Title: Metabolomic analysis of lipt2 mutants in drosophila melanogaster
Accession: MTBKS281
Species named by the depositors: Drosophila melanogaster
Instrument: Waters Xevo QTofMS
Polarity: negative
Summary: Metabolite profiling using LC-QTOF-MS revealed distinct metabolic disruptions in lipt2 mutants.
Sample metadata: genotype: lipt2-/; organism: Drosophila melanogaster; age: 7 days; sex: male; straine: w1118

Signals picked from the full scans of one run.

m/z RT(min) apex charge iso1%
102.956 17.01 7.1e1 - -
141.015 17.02 4.6e3 - -
127.001 17.02 1.4e3 - -
305.025 17.02 7.3e2 - -
223.019 17.02 5.5e2 - -
387.028 17.02 4.4e2 - -
59.015 17.02 3.4e2 - -
291.009 17.02 3.4e2 - -
388.984 17.02 2.1e2 - -
209.005 17.02 1.8e2 - -
567.010 17.02 1.4e2 - -
552.991 17.02 1.4e2 - -
374.973 17.02 5.9e1 - -
143.022 17.02 5.3e1 - -
403.002 17.03 4.5e2 - -
320.998 17.03 4.3e2 - -
418.975 17.03 2.9e2 - -
582.986 17.03 1.9e2 - -
680.963 17.03 1.0e2 - -
570.948 17.03 4.0e1 - -
156.990 17.04 7.5e2 1 6
306.982 17.04 1.5e2 - -
516.954 17.04 1.4e2 - -
598.957 17.04 1.3e2 - -
434.952 17.04 1.1e2 - -
224.979 17.04 8.1e1 - -
142.975 17.06 2.0e2 - -
616.905 17.06 3.4e1 - -
128.960 17.08 4.1e1 - -
299.004 17.09 6.5e1 - -
201.026 17.10 1.0e2 - -
314.982 17.10 4.7e1 - -
300.967 17.10 3.6e1 - -
202.026 17.10 3.2e1 - -
217.003 17.11 1.2e3 - -
202.987 17.11 7.3e2 1 6
188.971 17.11 1.9e2 - -
458.952 17.11 3.7e1 - -
442.977 17.11 3.5e1 - -
220.997 17.11 3.1e1 - -
374.993 17.13 2.7e2 - -
360.978 17.13 2.6e2 - -
346.959 17.13 1.1e2 - -
532.984 17.13 6.1e1 - -
345.000 17.13 3.8e1 - -
602.928 17.13 3.5e1 1 17
359.017 17.13 3.5e1 - -
389.970 17.14 3.8e1 - -
398.961 17.16 3.2e1 - -
242.969 17.17 9.5e1 - -
375.949 17.18 4.6e1 - -
174.958 17.20 3.8e1 - -
173.973 17.21 6.1e1 - -
159.957 17.21 4.1e1 - -
203.948 17.21 3.8e1 - -
231.979 17.22 1.5e2 - -
217.962 17.22 9.7e1 - -
203.945 17.22 3.0e1 - -
240.969 17.29 2.5e2 - -
182.964 17.29 1.4e2 - -
226.952 17.29 8.6e1 - -
168.948 17.29 5.9e1 - -
212.938 17.29 3.9e1 - -
126.996 17.29 3.1e1 - -
242.966 17.30 1.6e2 1 21
184.960 17.30 8.4e1 1 21
228.949 17.30 5.3e1 - -
124.958 17.30 3.1e1 - -
170.945 17.30 3.1e1 - -
230.950 17.32 4.5e1 - -
231.980 17.36 5.3e1 - -
216.925 17.36 5.1e1 - -
142.974 17.44 4.7e1 - -
217.001 17.73 5.1e1 - -
126.999 17.90 4.5e1 - -
240.970 17.93 3.9e1 - -
181.071 17.95 3.7e1 - -
217.003 18.00 4.5e1 - -
156.990 18.04 1.7e2 - -
142.975 18.09 6.2e1 - -
116.930 18.12 4.1e1 - -
242.966 18.15 3.1e1 - -
132.948 18.23 3.1e1 - -
217.004 18.49 6.1e1 - -
141.016 18.51 1.7e2 1 6
181.070 18.51 4.5e1 - -
127.001 18.54 6.0e1 - -
116.928 18.55 9.2e1 - -
142.973 18.67 5.3e1 - -
116.972 18.76 3.2e1 - -
116.970 18.90 4.1e1 - -
116.972 18.92 3.4e1 - -
132.948 19.01 3.4e1 - -
110.900 19.05 5.3e1 - -
170.834 19.11 3.2e1 - -
70.946 19.16 3.3e1 - -
92.928 19.27 3.5e1 - -
108.902 19.34 7.4e1 - -
217.004 19.83 3.9e1 - -
